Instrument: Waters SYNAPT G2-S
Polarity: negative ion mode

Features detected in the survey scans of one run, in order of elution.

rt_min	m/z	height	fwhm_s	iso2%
6.56	278.140	7.6e2	14	-
6.56	153.092	7.4e2	27	-
6.56	344.993	6.8e2	12	-
6.56	640.179	4.8e2	5	-
6.58	339.137	1.5e3	12	-
6.58	315.137	6.8e2	9	-
6.58	328.996	6.7e2	14	-
6.58	358.016	6.0e2	12	-
6.58	290.948	5.9e2	7	-
6.58	262.108	4.8e2	12	-
6.58	287.106	4.7e2	11	-
6.59	233.074	8.5e2	23	-
6.59	641.174	7.6e2	28	-
6.59	195.069	7.4e2	7	-
6.59	431.018	6.9e2	26	-
6.59	151.113	5.6e2	21	-
6.59	588.080	5.4e2	7	-
6.59	409.219	5.0e2	11	-
6.62	425.251	1.4e3	67	-
6.62	245.139	1.4e3	8	-
6.62	343.134	6.5e2	11	-
6.62	258.916	6.3e2	23	-
6.62	227.165	5.8e2	10	-
6.64	340.006	1.6e3	76	-
6.64	313.126	1.2e3	10	-
6.64	434.202	1.1e3	7	-
6.64	575.024	7.4e2	49	-
6.64	445.208	7.0e2	6	-
6.64	284.120	4.9e2	10	-
6.66	243.123	1.5e3	5	-
6.66	265.108	1.5e3	14	-
6.66	397.147	1.4e3	9	-
6.66	333.144	1.3e3	15	-
6.66	299.111	1.1e3	30	-
6.66	433.171	1.1e3	42	-
6.66	656.882	7.0e2	5	-
6.66	300.150	5.5e2	17	-
6.67	941.361	1.9e3	4	-
6.67	1005.493	1.3e3	4	-
6.67	502.747	1.3e3	4	-
6.67	505.199	1.1e3	32	-
6.67	337.124	1.1e3	24	-
6.67	237.040	1.0e3	38	-
6.67	425.000	7.3e2	29	-
6.67	257.100	6.6e2	17	-
6.67	619.050	4.7e2	8	-
6.67	411.199	4.7e2	14	-
6.69	323.220	1.3e3	123	-
6.69	1013.494	1.3e3	5	-
6.69	191.020	9.9e2	11	-
6.69	153.129	8.9e2	79	-
6.69	373.988	8.0e2	18	-
6.69	493.092	8.0e2	11	-
6.69	192.929	5.3e2	22	-
6.71	370.228	1.8e3	30	-
6.71	357.113	1.3e3	10	-
6.71	209.118	1.2e3	16	-
6.71	425.102	1.1e3	7	-
6.71	367.173	1.0e3	74	-
6.71	521.085	1.0e3	5	-
6.71	113.098	8.8e2	8	-
6.71	195.085	8.3e2	4	-
6.71	258.179	6.8e2	8	-
6.71	440.972	5.9e2	30	-
6.71	441.281	5.5e2	18	-
6.72	276.061	1.7e3	25	-
6.72	367.209	1.4e3	32	-
6.72	193.085	1.2e3	13	-
6.72	513.227	1.0e3	4	-
6.72	141.092	9.4e2	17	-
6.72	357.211	9.0e2	25	-
6.72	409.182	8.9e2	44	-
6.72	422.968	7.0e2	11	-
6.72	431.194	5.9e2	8	-
6.72	423.235	5.6e2	16	-
6.74	372.986	1.8e3	27	-
6.74	447.186	1.5e3	24	-
6.74	381.225	1.5e3	40	-
6.74	353.194	1.5e3	30	-
6.74	375.063	1.0e3	29	-
6.74	587.202	9.2e2	54	-
6.74	229.053	8.3e2	29	-
6.74	195.065	5.4e2	6	-
6.74	178.088	5.2e2	12	-
6.76	301.058	1.9e3	22	-
6.76	492.986	1.3e3	8	-
6.76	437.212	1.3e3	31	-
6.76	508.145	1.1e3	13	-
6.76	461.200	1.0e3	15	-
6.76	512.266	1.0e3	7	-
6.76	618.051	9.1e2	28	-
6.76	433.208	9.0e2	7	-
6.76	257.030	7.8e2	25	-
6.76	409.134	7.2e2	6	-
6.76	341.215	6.7e2	20	-
6.76	367.134	6.4e2	8	-
6.76	102.957	5.8e2	15	-
6.76	233.072	5.7e2	13	-
6.76	334.166	5.5e2	5	-
6.78	357.013	1.7e3	32	-
6.78	327.142	1.1e3	80	-
6.78	263.129	9.5e2	17	-
6.78	307.078	6.2e2	8	-
6.78	196.922	6.0e2	28	-
6.78	337.975	5.5e2	25	-
6.78	357.144	5.5e2	8	-
6.80	299.186	1.6e3	75	-
6.80	245.093	1.5e3	73	-
6.80	301.201	1.4e3	55	-
6.80	451.227	1.3e3	18	-
6.80	127.002	1.2e3	52	-
6.80	501.230	1.1e3	8	-
6.80	441.199	6.7e2	22	-
6.80	479.149	6.6e2	9	-
6.80	306.135	6.0e2	7	-
6.82	539.247	1.5e3	5	-
6.82	595.056	9.2e2	24	-
6.82	443.051	8.2e2	13	-
6.82	334.975	6.8e2	6	-
6.82	528.262	5.1e2	6	-
6.84	331.053	1.8e3	15	-
6.84	272.150	1.1e3	6	-
6.84	519.215	9.7e2	34	-
6.84	673.288	9.0e2	13	-
6.84	231.052	8.6e2	14	-
6.84	224.129	6.0e2	13	-
6.84	251.051	5.9e2	10	-
6.84	255.069	5.6e2	8	-
6.86	377.196	1.3e3	9	-
6.86	453.065	1.2e3	27	-
6.86	357.058	1.2e3	43	-
6.86	278.007	1.2e3	51	-
6.86	273.042	1.0e3	59	-
6.86	869.981	1.0e3	39	-
6.86	340.974	9.3e2	51	-
6.86	737.167	6.6e2	26	-
6.87	343.211	9.1e2	68	-
6.87	169.124	8.7e2	75	-
6.87	338.974	6.7e2	13	-
6.87	466.854	5.4e2	15	-
6.87	437.250	5.0e2	10	-
6.87	1076.136	4.9e2	8	-
6.87	411.162	4.8e2	10	-
6.87	160.977	4.4e2	6	-
6.89	285.065	1.5e3	5	-
6.89	427.056	1.4e3	4	-
6.89	327.143	7.1e2	18	-
6.89	248.129	7.0e2	22	-
6.89	588.079	5.9e2	23	-
6.91	85.030	1.6e3	5	-
6.91	379.094	1.4e3	4	-
6.91	584.234	1.3e3	7	-
6.91	279.158	7.4e2	31	-
6.91	243.013	7.2e2	4	-
6.91	351.182	6.9e2	7	-
6.91	250.145	6.6e2	16	-
6.91	329.120	6.5e2	6	-
6.91	393.178	5.2e2	6	-
6.92	651.219	1.9e3	4	-
6.92	193.035	1.7e3	4	-
6.92	507.143	1.6e3	58	-
6.92	665.233	1.4e3	5	-
6.92	727.062	1.3e3	4	-
6.92	277.146	1.1e3	46	-
6.92	341.122	1.1e3	6	-
6.92	555.038	1.1e3	4	-
6.92	403.096	1.0e3	10	-
6.92	607.056	9.9e2	4	-
6.92	540.073	9.6e2	51	-
6.92	300.150	7.4e2	24	-
6.92	262.108	6.1e2	13	-
6.94	587.081	1.2e3	73	-
6.94	505.199	6.8e2	9	-
6.94	618.211	5.2e2	9	-
6.94	598.212	4.2e2	9	-
6.96	331.049	1.6e3	46	-
6.96	491.098	1.1e3	15	-
6.96	324.012	9.1e2	14	-
6.96	649.026	7.2e2	14	-
6.96	272.883	7.0e2	22	-
6.96	409.016	5.9e2	19	-
6.96	292.133	5.8e2	9	-
6.96	511.248	5.8e2	8	-
6.96	655.189	5.4e2	11	-
6.99	258.095	1.1e3	27	-
6.99	296.013	8.6e2	24	-
6.99	312.149	8.0e2	14	-
6.99	341.158	7.7e2	25	-
6.99	278.140	7.3e2	22	-
6.99	440.887	5.6e2	22	-
6.99	441.283	4.4e2	9	-
7.00	257.080	1.9e3	5	-
7.00	385.078	1.8e3	60	-
7.00	141.129	1.3e3	56	-
7.00	326.164	7.9e2	10	-
7.00	243.069	7.4e2	83	-
7.00	234.113	7.1e2	15	-
7.00	589.040	6.3e2	8	-
7.00	276.160	4.5e2	9	-
7.02	490.092	1.7e3	58	-
